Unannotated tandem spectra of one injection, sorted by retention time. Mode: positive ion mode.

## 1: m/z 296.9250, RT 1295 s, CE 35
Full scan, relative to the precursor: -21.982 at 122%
296.927	38
278.915	100
85.959	12
79.742	14

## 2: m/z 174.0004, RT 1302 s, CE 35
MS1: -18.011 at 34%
174.000	100
134.198	21
115.192	24
83.042	22
57.413	22
54.751	16

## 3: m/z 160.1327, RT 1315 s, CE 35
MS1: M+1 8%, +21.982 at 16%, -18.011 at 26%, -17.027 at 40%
104.931	54
103.039	100
71.521	53

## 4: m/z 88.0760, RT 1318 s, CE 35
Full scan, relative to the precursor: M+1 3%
88.076	100
70.066	25

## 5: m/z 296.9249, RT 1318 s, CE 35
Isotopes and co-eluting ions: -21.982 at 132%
296.927	34
278.916	100
224.937	11
133.846	14

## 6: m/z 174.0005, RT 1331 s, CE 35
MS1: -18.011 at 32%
174.001	100
78.163	21
73.073	21
66.806	22
66.127	20
60.890	22
60.559	23
51.777	18
51.452	19

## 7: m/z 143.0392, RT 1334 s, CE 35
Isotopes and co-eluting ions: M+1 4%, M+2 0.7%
143.039	64
120.024	100
102.013	7
97.008	13
78.997	3

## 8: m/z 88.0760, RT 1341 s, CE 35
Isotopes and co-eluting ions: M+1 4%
86.158	4
78.666	4
72.081	100
70.528	5
53.852	4
53.207	4

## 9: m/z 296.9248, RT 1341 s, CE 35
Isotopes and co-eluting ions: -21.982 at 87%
296.926	29
278.915	100
260.906	10
159.960	9

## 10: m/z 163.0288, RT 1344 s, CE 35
163.029	100
145.019	55
140.013	69
120.024	83
105.034	41
104.059	34
96.992	34

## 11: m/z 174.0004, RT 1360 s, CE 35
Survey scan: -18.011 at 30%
174.001	100
165.349	65
138.510	65
138.298	59
80.693	61
79.953	54
73.404	53
58.247	57
55.750	57

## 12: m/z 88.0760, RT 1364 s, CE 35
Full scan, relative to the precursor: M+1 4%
88.076	100
70.066	29

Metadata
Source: Mus musculus
Mass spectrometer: Thermo Q Exactive Orbitrap
Method: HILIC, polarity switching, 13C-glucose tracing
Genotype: wild type
Material: placenta
This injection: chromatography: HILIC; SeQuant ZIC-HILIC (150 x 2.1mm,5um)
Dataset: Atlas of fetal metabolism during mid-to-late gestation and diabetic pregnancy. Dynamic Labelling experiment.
